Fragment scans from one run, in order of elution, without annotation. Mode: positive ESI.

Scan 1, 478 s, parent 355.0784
-----
1) mz 56.0514 intensity 3
2) mz 70.0672 intensity 100
3) mz 71.0705 intensity 5
4) mz 72.0828 intensity 38
5) mz 84.0466 intensity 7
6) mz 84.0830 intensity 6
7) mz 86.0986 intensity 32
8) mz 104.0553 intensity 6
9) mz 110.0738 intensity 6
10) mz 115.0891 intensity 3
11) mz 116.0732 intensity 8
12) mz 120.0834 intensity 3
13) mz 129.1049 intensity 5
14) mz 130.0526 intensity 6
15) mz 147.0793 intensity 16
16) mz 167.0849 intensity 6
17) mz 169.1369 intensity 18
18) mz 183.1529 intensity 4
19) mz 185.0958 intensity 3
20) mz 185.1686 intensity 14
21) mz 197.1324 intensity 12
22) mz 211.1483 intensity 6
23) mz 213.1639 intensity 7
24) mz 227.1070 intensity 5
25) mz 229.1590 intensity 38
26) mz 230.1626 intensity 4
27) mz 244.1337 intensity 84
28) mz 244.1689 intensity 5
29) mz 245.1373 intensity 9
30) mz 251.1548 intensity 5
31) mz 310.2179 intensity 5
-----

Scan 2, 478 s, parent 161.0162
-----
1) mz 70.0672 intensity 100
2) mz 71.0705 intensity 4
3) mz 72.0828 intensity 45
4) mz 84.0466 intensity 6
5) mz 86.0986 intensity 61
6) mz 87.1020 intensity 3
7) mz 98.0624 intensity 3
8) mz 98.9777 intensity 50
9) mz 110.0738 intensity 6
10) mz 116.0732 intensity 24
11) mz 116.9885 intensity 5
12) mz 120.0834 intensity 10
13) mz 130.0526 intensity 4
14) mz 132.9610 intensity 4
15) mz 147.0793 intensity 8
16) mz 149.0263 intensity 10
-----

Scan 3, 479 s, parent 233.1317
-----
1) mz 70.0673 intensity 100
2) mz 71.0706 intensity 4
3) mz 72.0829 intensity 34
4) mz 84.0467 intensity 5
5) mz 86.0987 intensity 42
6) mz 98.0625 intensity 5
7) mz 110.0739 intensity 4
8) mz 116.0733 intensity 9
9) mz 120.0835 intensity 8
10) mz 130.0527 intensity 4
11) mz 138.1307 intensity 4
12) mz 147.0795 intensity 7
13) mz 167.0851 intensity 4
14) mz 169.1371 intensity 8
15) mz 183.1531 intensity 7
16) mz 185.1687 intensity 18
17) mz 211.1484 intensity 54
18) mz 212.1519 intensity 6
19) mz 227.1071 intensity 3
20) mz 229.1591 intensity 16
-----

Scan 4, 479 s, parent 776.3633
-----
1) mz 70.0675 intensity 100
2) mz 71.0708 intensity 4
3) mz 72.0832 intensity 8
4) mz 84.0469 intensity 3
5) mz 84.0833 intensity 8
6) mz 86.0990 intensity 13
7) mz 101.0738 intensity 4
8) mz 104.0557 intensity 3
9) mz 110.0742 intensity 4
10) mz 115.0896 intensity 5
11) mz 120.0839 intensity 5
12) mz 129.1055 intensity 9
13) mz 136.0790 intensity 9
14) mz 147.0799 intensity 4
15) mz 147.1163 intensity 4
16) mz 155.0852 intensity 4
17) mz 169.1377 intensity 6
18) mz 183.1537 intensity 7
19) mz 197.1332 intensity 7
20) mz 203.1075 intensity 14
21) mz 211.1491 intensity 6
22) mz 217.1234 intensity 3
23) mz 217.1387 intensity 7
24) mz 226.1239 intensity 9
25) mz 226.1602 intensity 4
26) mz 229.1600 intensity 12
27) mz 244.1348 intensity 26
28) mz 244.1711 intensity 14
29) mz 245.1362 intensity 3
30) mz 331.1688 intensity 6
31) mz 340.1581 intensity 3
32) mz 411.1966 intensity 6
33) mz 428.2236 intensity 16
34) mz 429.2271 intensity 4
35) mz 440.2604 intensity 5
36) mz 652.4171 intensity 5
-----

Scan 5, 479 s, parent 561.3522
-----
1) mz 56.0513 intensity 4
2) mz 70.0672 intensity 100
3) mz 71.0705 intensity 5
4) mz 72.0828 intensity 8
5) mz 84.0829 intensity 4
6) mz 86.0986 intensity 10
7) mz 104.0552 intensity 12
8) mz 110.0737 intensity 5
9) mz 116.0731 intensity 4
10) mz 129.1049 intensity 4
11) mz 136.0784 intensity 4
12) mz 147.0793 intensity 15
13) mz 169.1369 intensity 20
14) mz 183.1528 intensity 8
15) mz 185.0957 intensity 5
16) mz 185.1685 intensity 5
17) mz 197.1323 intensity 13
18) mz 203.1066 intensity 4
19) mz 211.1482 intensity 7
20) mz 213.1638 intensity 8
21) mz 227.1069 intensity 4
22) mz 229.1589 intensity 37
23) mz 230.1626 intensity 4
24) mz 244.1336 intensity 88
25) mz 245.1372 intensity 9
26) mz 310.2178 intensity 6
27) mz 409.2875 intensity 4
28) mz 440.2574 intensity 8
-----

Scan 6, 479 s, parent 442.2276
-----
1) mz 56.0514 intensity 3
2) mz 70.0672 intensity 100
3) mz 71.0706 intensity 4
4) mz 72.0829 intensity 12
5) mz 84.0830 intensity 6
6) mz 86.0987 intensity 16
7) mz 104.0553 intensity 11
8) mz 110.0738 intensity 14
9) mz 116.0732 intensity 8
10) mz 120.0835 intensity 3
11) mz 129.1050 intensity 5
12) mz 136.0785 intensity 4
13) mz 147.0795 intensity 14
14) mz 169.1371 intensity 19
15) mz 183.1530 intensity 7
16) mz 185.0959 intensity 4
17) mz 185.1687 intensity 5
18) mz 197.1326 intensity 12
19) mz 203.1068 intensity 4
20) mz 211.1484 intensity 8
21) mz 213.1640 intensity 6
22) mz 223.1597 intensity 5
23) mz 227.1072 intensity 3
24) mz 229.1592 intensity 62
25) mz 230.1629 intensity 7
26) mz 244.1339 intensity 85
27) mz 245.1370 intensity 9
28) mz 251.1551 intensity 7
29) mz 310.2183 intensity 6
30) mz 360.2010 intensity 3
31) mz 409.2881 intensity 3
32) mz 440.2580 intensity 10
-----

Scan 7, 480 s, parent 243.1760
-----
1) mz 70.0672 intensity 100
2) mz 71.0705 intensity 4
3) mz 72.0828 intensity 29
4) mz 84.0466 intensity 4
5) mz 86.0987 intensity 37
6) mz 98.0624 intensity 5
7) mz 110.0738 intensity 5
8) mz 114.0939 intensity 4
9) mz 116.0732 intensity 13
10) mz 120.0834 intensity 12
11) mz 130.0526 intensity 4
12) mz 138.1305 intensity 4
13) mz 147.0794 intensity 9
14) mz 169.1370 intensity 7
15) mz 183.1530 intensity 7
16) mz 185.1686 intensity 19
17) mz 197.1324 intensity 4
18) mz 211.1482 intensity 48
19) mz 212.1518 intensity 6
20) mz 213.1639 intensity 5
21) mz 227.1070 intensity 3
22) mz 229.1590 intensity 26
-----

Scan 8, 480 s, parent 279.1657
-----
1) mz 70.0672 intensity 100
2) mz 71.0705 intensity 4
3) mz 72.0828 intensity 43
4) mz 84.0466 intensity 6
5) mz 84.0830 intensity 4
6) mz 86.0986 intensity 41
7) mz 98.0624 intensity 5
8) mz 104.0553 intensity 5
9) mz 110.0738 intensity 8
10) mz 115.0891 intensity 3
11) mz 116.0732 intensity 16
12) mz 120.0834 intensity 19
13) mz 129.1049 intensity 4
14) mz 130.0526 intensity 6
15) mz 147.0793 intensity 15
16) mz 167.0849 intensity 4
17) mz 169.1369 intensity 12
18) mz 185.1685 intensity 23
19) mz 197.1324 intensity 8
20) mz 211.1482 intensity 4
21) mz 213.1639 intensity 8
22) mz 227.1070 intensity 5
23) mz 229.1590 intensity 49
24) mz 230.1626 intensity 5
25) mz 244.1337 intensity 64
26) mz 244.1692 intensity 4
27) mz 245.1342 intensity 12
28) mz 251.1548 intensity 5
-----

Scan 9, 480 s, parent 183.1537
-----
1) mz 70.0673 intensity 100
2) mz 71.0706 intensity 4
3) mz 72.0829 intensity 37
4) mz 84.0467 intensity 5
5) mz 86.0987 intensity 53
6) mz 98.0625 intensity 4
7) mz 98.9778 intensity 26
8) mz 110.0739 intensity 9
9) mz 116.0733 intensity 28
10) mz 116.9886 intensity 3
11) mz 120.0835 intensity 14
12) mz 130.0527 intensity 4
13) mz 132.9611 intensity 4
14) mz 147.0795 intensity 8
15) mz 149.0265 intensity 5
16) mz 167.0850 intensity 3
17) mz 169.1371 intensity 8
18) mz 181.1010 intensity 3
19) mz 183.1531 intensity 8
-----

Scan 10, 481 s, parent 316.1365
-----
1) mz 56.0514 intensity 5
2) mz 70.0673 intensity 100
3) mz 71.0706 intensity 4
4) mz 72.0829 intensity 41
5) mz 84.0467 intensity 7
6) mz 84.0831 intensity 7
7) mz 86.0987 intensity 38
8) mz 104.0554 intensity 6
9) mz 110.0739 intensity 8
10) mz 116.0733 intensity 11
11) mz 120.0835 intensity 4
12) mz 129.1050 intensity 5
13) mz 130.0527 intensity 4
14) mz 147.0795 intensity 10
15) mz 167.0850 intensity 4
16) mz 169.1371 intensity 10
17) mz 183.1530 intensity 3
18) mz 185.1687 intensity 10
19) mz 197.1325 intensity 5
20) mz 211.1483 intensity 4
21) mz 213.1639 intensity 4
22) mz 229.1590 intensity 43
23) mz 230.1626 intensity 4
24) mz 244.1337 intensity 48
25) mz 244.1691 intensity 3
26) mz 245.1365 intensity 5
27) mz 251.1548 intensity 4
-----

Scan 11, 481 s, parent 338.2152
-----
1) mz 56.0514 intensity 5
2) mz 70.0672 intensity 100
3) mz 71.0705 intensity 4
4) mz 72.0828 intensity 37
5) mz 84.0466 intensity 7
6) mz 84.0830 intensity 7
7) mz 86.0986 intensity 34
8) mz 104.0553 intensity 9
9) mz 110.0738 intensity 8
10) mz 115.0891 intensity 3
11) mz 116.0732 intensity 10
12) mz 120.0834 intensity 4
13) mz 129.1049 intensity 5
14) mz 130.0526 intensity 4
15) mz 147.0793 intensity 11
16) mz 167.0849 intensity 5
17) mz 169.1369 intensity 12
18) mz 183.1529 intensity 4
19) mz 185.0958 intensity 3
20) mz 185.1686 intensity 10
21) mz 197.1324 intensity 7
22) mz 211.1482 intensity 5
23) mz 213.1638 intensity 4
24) mz 229.1589 intensity 63
25) mz 230.1626 intensity 7
26) mz 244.1336 intensity 43
27) mz 244.1690 intensity 3
28) mz 245.1365 intensity 4
29) mz 251.1548 intensity 6
-----

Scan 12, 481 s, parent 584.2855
-----
1) mz 56.0514 intensity 6
2) mz 70.0672 intensity 100
3) mz 71.0705 intensity 4
4) mz 72.0828 intensity 6
5) mz 84.0830 intensity 4
6) mz 86.0987 intensity 11
7) mz 104.0553 intensity 18
8) mz 110.0738 intensity 8
9) mz 116.0732 intensity 5
10) mz 129.1050 intensity 3
11) mz 147.0794 intensity 11
12) mz 169.1370 intensity 13
13) mz 183.1530 intensity 10
14) mz 185.0959 intensity 8
15) mz 185.1686 intensity 4
16) mz 197.1325 intensity 8
17) mz 203.1067 intensity 6
18) mz 211.1483 intensity 9
19) mz 213.1640 intensity 5
20) mz 223.1596 intensity 3
21) mz 229.1591 intensity 48
22) mz 230.1628 intensity 5
23) mz 244.1338 intensity 53
24) mz 245.1370 intensity 5
25) mz 251.1550 intensity 3
26) mz 310.2182 intensity 4
27) mz 428.2215 intensity 3
28) mz 440.2581 intensity 5
-----

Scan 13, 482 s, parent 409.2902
-----
1) mz 56.0514 intensity 6
2) mz 70.0672 intensity 100
3) mz 71.0705 intensity 4
4) mz 72.0828 intensity 12
5) mz 84.0466 intensity 4
6) mz 84.0830 intensity 8
7) mz 86.0986 intensity 17
8) mz 104.0553 intensity 15
9) mz 110.0737 intensity 14
10) mz 116.0731 intensity 11
11) mz 120.0834 intensity 4
12) mz 129.1049 intensity 7
13) mz 136.0784 intensity 5
14) mz 147.0793 intensity 10
15) mz 167.0849 intensity 4
16) mz 169.1369 intensity 15
17) mz 183.1529 intensity 8
18) mz 185.0958 intensity 6
19) mz 185.1685 intensity 4
20) mz 197.1324 intensity 11
21) mz 203.1066 intensity 6
22) mz 211.1482 intensity 11
23) mz 213.1638 intensity 5
24) mz 223.1595 intensity 6
25) mz 229.1590 intensity 93
26) mz 230.1626 intensity 10
27) mz 244.1337 intensity 74
28) mz 244.1685 intensity 3
29) mz 245.1367 intensity 8
30) mz 251.1548 intensity 9
31) mz 310.2179 intensity 5
32) mz 326.2130 intensity 3
33) mz 360.2004 intensity 5
-----

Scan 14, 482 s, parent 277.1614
-----
1) mz 70.0672 intensity 100
2) mz 71.0705 intensity 5
3) mz 72.0828 intensity 34
4) mz 84.0466 intensity 6
5) mz 84.0830 intensity 5
6) mz 86.0987 intensity 37
7) mz 98.0624 intensity 5
8) mz 104.0553 intensity 5
9) mz 110.0738 intensity 10
10) mz 116.0732 intensity 21
11) mz 120.0834 intensity 24
12) mz 129.1049 intensity 4
13) mz 130.0526 intensity 4
14) mz 130.0678 intensity 4
15) mz 147.0794 intensity 11
16) mz 154.0768 intensity 4
17) mz 167.0849 intensity 4
18) mz 169.1369 intensity 9
19) mz 183.1530 intensity 3
20) mz 185.1686 intensity 18
21) mz 197.1324 intensity 6
22) mz 211.1483 intensity 4
23) mz 213.1639 intensity 6
24) mz 217.1379 intensity 3
25) mz 227.1070 intensity 4
26) mz 229.1590 intensity 73
27) mz 230.1626 intensity 8
28) mz 244.1337 intensity 43
29) mz 244.1692 intensity 4
30) mz 245.1333 intensity 13
31) mz 251.1548 intensity 7
-----

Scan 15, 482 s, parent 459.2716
-----
1) mz 56.0513 intensity 5
2) mz 70.0672 intensity 100
3) mz 71.0705 intensity 5
4) mz 72.0828 intensity 10
5) mz 84.0830 intensity 5
6) mz 86.0986 intensity 14
7) mz 104.0552 intensity 17
8) mz 110.0737 intensity 14
9) mz 116.0731 intensity 8
10) mz 120.0833 intensity 3
11) mz 129.1049 intensity 4
12) mz 136.0784 intensity 5
13) mz 147.0793 intensity 9
14) mz 169.1369 intensity 10
15) mz 183.1528 intensity 8
16) mz 185.0957 intensity 6
17) mz 197.1323 intensity 7
18) mz 203.1066 intensity 5
19) mz 211.1481 intensity 8
20) mz 213.1638 intensity 3
21) mz 223.1595 intensity 5
22) mz 229.1589 intensity 78
23) mz 230.1625 intensity 9
24) mz 244.1336 intensity 47
25) mz 245.1366 intensity 5
26) mz 251.1547 intensity 7
27) mz 360.2004 intensity 4
28) mz 440.2571 intensity 4
-----

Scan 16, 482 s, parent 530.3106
-----
1) mz 56.0514 intensity 5
2) mz 70.0672 intensity 100
3) mz 71.0705 intensity 4
4) mz 72.0828 intensity 6
5) mz 84.0830 intensity 4
6) mz 86.0987 intensity 10
7) mz 104.0553 intensity 18
8) mz 110.0738 intensity 16
9) mz 116.0732 intensity 5
10) mz 129.1050 intensity 4
11) mz 136.0785 intensity 7
12) mz 147.0794 intensity 5
13) mz 169.1370 intensity 8
14) mz 183.1530 intensity 10
15) mz 185.0959 intensity 9
16) mz 197.1324 intensity 6
17) mz 203.1067 intensity 7
18) mz 211.1483 intensity 9
19) mz 213.1640 intensity 3
20) mz 223.1597 intensity 6
21) mz 229.1591 intensity 80
22) mz 230.1627 intensity 9
23) mz 244.1338 intensity 35
24) mz 245.1367 intensity 4
25) mz 251.1549 intensity 7
26) mz 360.2010 intensity 4
27) mz 428.2215 intensity 4
28) mz 440.2582 intensity 4
-----

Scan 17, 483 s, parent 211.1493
-----
1) mz 70.0675 intensity 90
2) mz 71.0708 intensity 4
3) mz 72.0831 intensity 22
4) mz 84.0469 intensity 4
5) mz 86.0990 intensity 40
6) mz 98.0628 intensity 5
7) mz 98.9781 intensity 7
8) mz 104.0556 intensity 3
9) mz 110.0742 intensity 11
10) mz 114.0943 intensity 3
11) mz 116.0736 intensity 33
12) mz 120.0838 intensity 21
13) mz 130.0683 intensity 5
14) mz 138.1310 intensity 3
15) mz 147.0799 intensity 7
16) mz 149.0269 intensity 4
17) mz 167.0855 intensity 3
18) mz 169.1376 intensity 6
19) mz 181.1014 intensity 5
20) mz 183.1536 intensity 11
21) mz 185.1693 intensity 26
22) mz 188.0751 intensity 3
23) mz 197.1332 intensity 11
24) mz 211.1491 intensity 100
-----

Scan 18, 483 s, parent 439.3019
-----
1) mz 56.0514 intensity 4
2) mz 70.0672 intensity 100
3) mz 71.0705 intensity 5
4) mz 72.0828 intensity 10
5) mz 84.0830 intensity 6
6) mz 86.0986 intensity 15
7) mz 104.0553 intensity 15
8) mz 110.0738 intensity 16
9) mz 116.0732 intensity 8
10) mz 120.0834 intensity 4
11) mz 129.1049 intensity 5
12) mz 136.0784 intensity 6
13) mz 147.0793 intensity 8
14) mz 169.1369 intensity 9
15) mz 183.1529 intensity 9
16) mz 185.0958 intensity 6
17) mz 197.1324 intensity 6
18) mz 203.1066 intensity 5
19) mz 211.1483 intensity 9
20) mz 223.1596 intensity 7
21) mz 229.1590 intensity 88
22) mz 230.1626 intensity 10
23) mz 244.1337 intensity 37
24) mz 245.1364 intensity 4
25) mz 251.1548 intensity 9
26) mz 360.2007 intensity 4
27) mz 428.2210 intensity 4
-----

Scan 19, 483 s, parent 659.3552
-----
1) mz 70.0674 intensity 100
2) mz 71.0707 intensity 4
3) mz 72.0830 intensity 8
4) mz 84.0832 intensity 5
5) mz 86.0989 intensity 16
6) mz 110.0741 intensity 17
7) mz 116.0735 intensity 7
8) mz 120.0837 intensity 4
9) mz 129.1053 intensity 5
10) mz 130.0529 intensity 3
11) mz 136.0788 intensity 6
12) mz 147.0797 intensity 17
13) mz 155.0849 intensity 3
14) mz 169.1374 intensity 16
15) mz 178.1379 intensity 4
16) mz 183.1534 intensity 16
17) mz 185.1690 intensity 6
18) mz 197.1329 intensity 9
19) mz 203.1072 intensity 6
20) mz 211.1488 intensity 13
21) mz 213.1645 intensity 7
22) mz 217.1384 intensity 4
23) mz 223.1601 intensity 7
24) mz 226.1235 intensity 5
25) mz 227.1076 intensity 5
26) mz 229.1596 intensity 13
27) mz 244.1344 intensity 60
28) mz 244.1699 intensity 4
29) mz 245.1185 intensity 3
30) mz 245.1371 intensity 7
31) mz 251.1555 intensity 6
32) mz 310.2190 intensity 4
33) mz 428.2228 intensity 9
34) mz 440.2594 intensity 5
-----

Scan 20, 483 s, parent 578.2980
-----
1) mz 56.0515 intensity 7
2) mz 70.0673 intensity 100
3) mz 71.0706 intensity 5
4) mz 72.0829 intensity 6
5) mz 74.0622 intensity 3
6) mz 84.0831 intensity 4
7) mz 86.0988 intensity 11
8) mz 104.0554 intensity 19
9) mz 110.0739 intensity 9
10) mz 116.0733 intensity 5
11) mz 129.1051 intensity 3
12) mz 130.0891 intensity 3
13) mz 136.0786 intensity 3
14) mz 147.0795 intensity 6
15) mz 169.1372 intensity 6
16) mz 183.1532 intensity 9
17) mz 185.0960 intensity 7
18) mz 197.1327 intensity 4
19) mz 203.1069 intensity 5
20) mz 211.1485 intensity 8
21) mz 223.1598 intensity 3
22) mz 229.1593 intensity 46
23) mz 230.1629 intensity 5
24) mz 244.1341 intensity 22
25) mz 251.1552 intensity 3
26) mz 428.2213 intensity 4
-----

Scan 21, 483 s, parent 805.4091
-----
1) mz 70.0675 intensity 100
2) mz 71.0708 intensity 4
3) mz 72.0831 intensity 7
4) mz 84.0469 intensity 4
5) mz 84.0833 intensity 7
6) mz 86.0990 intensity 12
7) mz 98.0628 intensity 3
8) mz 101.0737 intensity 4
9) mz 104.0557 intensity 4
10) mz 110.0742 intensity 4
11) mz 115.0896 intensity 5
12) mz 120.0839 intensity 6
13) mz 126.0581 intensity 3
14) mz 129.1055 intensity 8
15) mz 136.0790 intensity 9
16) mz 147.1162 intensity 3
17) mz 155.0852 intensity 4
18) mz 169.1376 intensity 4
19) mz 183.1536 intensity 7
20) mz 197.1332 intensity 7
21) mz 203.1074 intensity 17
22) mz 211.1491 intensity 5
23) mz 216.1029 intensity 4
24) mz 217.1387 intensity 6
25) mz 225.1286 intensity 4
26) mz 226.1238 intensity 11
27) mz 229.1600 intensity 29
28) mz 230.1637 intensity 3
29) mz 244.1348 intensity 12
30) mz 244.1711 intensity 10
31) mz 331.1688 intensity 6
32) mz 340.1576 intensity 5
33) mz 411.1966 intensity 7
34) mz 428.2236 intensity 19
35) mz 429.2271 intensity 5
36) mz 562.3033 intensity 4
-----

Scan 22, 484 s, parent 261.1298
-----
1) mz 56.0514 intensity 3
2) mz 70.0672 intensity 92
3) mz 71.0705 intensity 4
4) mz 72.0828 intensity 25
5) mz 84.0466 intensity 5
6) mz 84.0830 intensity 4
7) mz 86.0986 intensity 33
8) mz 98.0624 intensity 5
9) mz 104.0553 intensity 6
10) mz 110.0738 intensity 13
11) mz 116.0732 intensity 28
12) mz 120.0834 intensity 24
13) mz 129.1049 intensity 4
14) mz 130.0677 intensity 4
15) mz 147.0793 intensity 8
16) mz 154.0768 intensity 3
17) mz 167.0849 intensity 4
18) mz 169.1369 intensity 6
19) mz 183.1529 intensity 3
20) mz 185.1686 intensity 13
21) mz 197.1324 intensity 4
22) mz 211.1482 intensity 4
23) mz 213.1638 intensity 4
24) mz 217.1377 intensity 4
25) mz 223.1597 intensity 3
26) mz 229.1590 intensity 100
27) mz 230.1625 intensity 11
28) mz 244.1337 intensity 27
29) mz 244.1695 intensity 3
30) mz 245.1331 intensity 16
31) mz 251.1548 intensity 9
-----

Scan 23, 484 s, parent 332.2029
-----
1) mz 56.0514 intensity 3
2) mz 70.0673 intensity 55
3) mz 72.0829 intensity 14
4) mz 84.0467 intensity 4
5) mz 84.0831 intensity 4
6) mz 86.0987 intensity 17
7) mz 104.0554 intensity 9
8) mz 110.0739 intensity 9
9) mz 116.0733 intensity 9
10) mz 120.0835 intensity 3
11) mz 129.1051 intensity 4
12) mz 147.0795 intensity 4
13) mz 169.1371 intensity 4
14) mz 183.1531 intensity 4
15) mz 185.0960 intensity 4
16) mz 185.1688 intensity 4
17) mz 197.1326 intensity 4
18) mz 203.1069 intensity 3
19) mz 211.1485 intensity 6
20) mz 223.1597 intensity 5
21) mz 229.1592 intensity 100
22) mz 230.1628 intensity 12
23) mz 244.1340 intensity 18
24) mz 251.1551 intensity 10
25) mz 326.2134 intensity 3
-----

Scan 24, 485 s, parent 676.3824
-----
1) mz 70.0675 intensity 100
2) mz 71.0708 intensity 4
3) mz 72.0831 intensity 8
4) mz 84.0833 intensity 7
5) mz 86.0990 intensity 17
6) mz 101.0737 intensity 4
7) mz 104.0557 intensity 3
8) mz 110.0742 intensity 4
9) mz 115.0895 intensity 3
10) mz 116.0736 intensity 4
11) mz 120.0838 intensity 6
12) mz 129.1054 intensity 6
13) mz 136.0789 intensity 10
14) mz 147.0799 intensity 10
15) mz 155.0851 intensity 6
16) mz 169.1376 intensity 10
17) mz 183.1535 intensity 10
18) mz 185.1693 intensity 3
19) mz 197.1331 intensity 8
20) mz 203.1073 intensity 10
21) mz 211.1490 intensity 8
22) mz 213.1647 intensity 5
23) mz 217.1387 intensity 5
24) mz 226.1237 intensity 6
25) mz 227.1079 intensity 4
26) mz 229.1599 intensity 17
27) mz 244.1347 intensity 45
28) mz 244.1706 intensity 5
29) mz 245.1188 intensity 6
30) mz 245.1370 intensity 5
31) mz 310.2194 intensity 4
32) mz 331.1685 intensity 3
33) mz 341.1895 intensity 5
34) mz 411.1962 intensity 4
35) mz 428.2234 intensity 15
36) mz 440.2599 intensity 5
-----

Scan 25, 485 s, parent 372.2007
-----
1) mz 56.0514 intensity 4
2) mz 70.0673 intensity 66
3) mz 72.0829 intensity 11
4) mz 84.0831 intensity 5
5) mz 86.0987 intensity 15
6) mz 104.0554 intensity 12
7) mz 110.0739 intensity 10
8) mz 116.0733 intensity 9
9) mz 120.0835 intensity 3
10) mz 129.1050 intensity 5
11) mz 136.0786 intensity 5
12) mz 169.1371 intensity 3
13) mz 183.1531 intensity 5
14) mz 185.0960 intensity 4
15) mz 203.1068 intensity 4
16) mz 211.1484 intensity 7
17) mz 223.1597 intensity 4
18) mz 229.1592 intensity 100
19) mz 230.1627 intensity 11
20) mz 244.1339 intensity 12
21) mz 251.1550 intensity 8
22) mz 360.2007 intensity 5
-----

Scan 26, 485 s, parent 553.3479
-----
1) mz 56.0515 intensity 4
2) mz 70.0673 intensity 100
3) mz 71.0707 intensity 5
4) mz 72.0830 intensity 6
5) mz 84.0832 intensity 4
6) mz 86.0988 intensity 10
7) mz 104.0555 intensity 13
8) mz 110.0740 intensity 5
9) mz 116.0734 intensity 4
10) mz 136.0787 intensity 8
11) mz 183.1533 intensity 7
12) mz 185.0961 intensity 4
13) mz 203.1070 intensity 3
14) mz 211.1486 intensity 5
15) mz 229.1594 intensity 49
16) mz 230.1630 intensity 6
17) mz 244.1342 intensity 7
-----

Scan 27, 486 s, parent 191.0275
-----
1) mz 70.0674 intensity 100
2) mz 71.0707 intensity 5
3) mz 72.0830 intensity 18
4) mz 84.0468 intensity 3
5) mz 86.0988 intensity 40
6) mz 98.0626 intensity 4
7) mz 98.9779 intensity 30
8) mz 104.0555 intensity 3
9) mz 110.0740 intensity 15
10) mz 116.0734 intensity 47
11) mz 116.9887 intensity 5
12) mz 120.0836 intensity 19
13) mz 130.0680 intensity 3
14) mz 132.9612 intensity 4
15) mz 149.0266 intensity 3
16) mz 183.1531 intensity 4
17) mz 185.1687 intensity 4
-----

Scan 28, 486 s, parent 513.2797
-----
1) mz 56.0514 intensity 4
2) mz 70.0673 intensity 100
3) mz 71.0706 intensity 5
4) mz 72.0829 intensity 7
5) mz 84.0831 intensity 5
6) mz 86.0987 intensity 11
7) mz 104.0554 intensity 13
8) mz 110.0739 intensity 19
9) mz 116.0733 intensity 6
10) mz 120.0835 intensity 3
11) mz 129.1051 intensity 4
12) mz 136.0786 intensity 10
13) mz 183.1531 intensity 10
14) mz 185.0960 intensity 6
15) mz 203.1069 intensity 5
16) mz 211.1485 intensity 9
17) mz 223.1598 intensity 8
18) mz 229.1592 intensity 78
19) mz 230.1628 intensity 9
20) mz 244.1340 intensity 10
21) mz 251.1551 intensity 9
22) mz 326.2135 intensity 3
23) mz 360.2012 intensity 3
-----

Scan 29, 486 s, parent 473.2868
-----
1) mz 56.0514 intensity 4
2) mz 70.0672 intensity 96
3) mz 71.0705 intensity 4
4) mz 72.0828 intensity 8
5) mz 84.0830 intensity 5
6) mz 86.0987 intensity 13
7) mz 104.0553 intensity 14
8) mz 110.0738 intensity 21
9) mz 116.0732 intensity 8
10) mz 120.0834 intensity 3
11) mz 129.1050 intensity 5
12) mz 136.0785 intensity 10
13) mz 169.1370 intensity 3
14) mz 183.1530 intensity 10
15) mz 185.0958 intensity 6
16) mz 203.1067 intensity 6
17) mz 211.1483 intensity 11
18) mz 223.1596 intensity 9
19) mz 229.1590 intensity 100
20) mz 230.1626 intensity 12
21) mz 235.1485 intensity 3
22) mz 244.1337 intensity 13
23) mz 251.1549 intensity 12
24) mz 326.2132 intensity 4
25) mz 360.2007 intensity 4
-----

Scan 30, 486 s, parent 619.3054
-----
1) mz 56.0514 intensity 7
2) mz 70.0673 intensity 100
3) mz 71.0706 intensity 4
4) mz 72.0829 intensity 4
5) mz 74.0622 intensity 4
6) mz 84.0831 intensity 4
7) mz 86.0988 intensity 12
8) mz 104.0554 intensity 19
9) mz 110.0739 intensity 13
10) mz 116.0733 intensity 7
11) mz 129.1051 intensity 4
12) mz 130.0891 intensity 4
13) mz 136.0786 intensity 4
14) mz 183.1532 intensity 15
15) mz 185.0961 intensity 9
16) mz 203.1069 intensity 7
17) mz 211.1486 intensity 12
18) mz 223.1598 intensity 7
19) mz 229.1593 intensity 53
20) mz 230.1630 intensity 6
21) mz 244.1341 intensity 10
22) mz 251.1553 intensity 7
23) mz 326.2138 intensity 4
24) mz 428.2223 intensity 4
-----

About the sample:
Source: Buttiauxella noackiae
Acquired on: Q Exactive
Preparation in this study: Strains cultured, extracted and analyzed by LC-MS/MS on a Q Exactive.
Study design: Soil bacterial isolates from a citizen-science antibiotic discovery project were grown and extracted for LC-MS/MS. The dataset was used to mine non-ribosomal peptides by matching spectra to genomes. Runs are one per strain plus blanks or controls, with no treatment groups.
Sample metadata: strain: NSW 11
Dataset: Tiny Earth JGI strains Batch 1
Keywords: Tiny Earth, JGI, Antibiotic Discovery
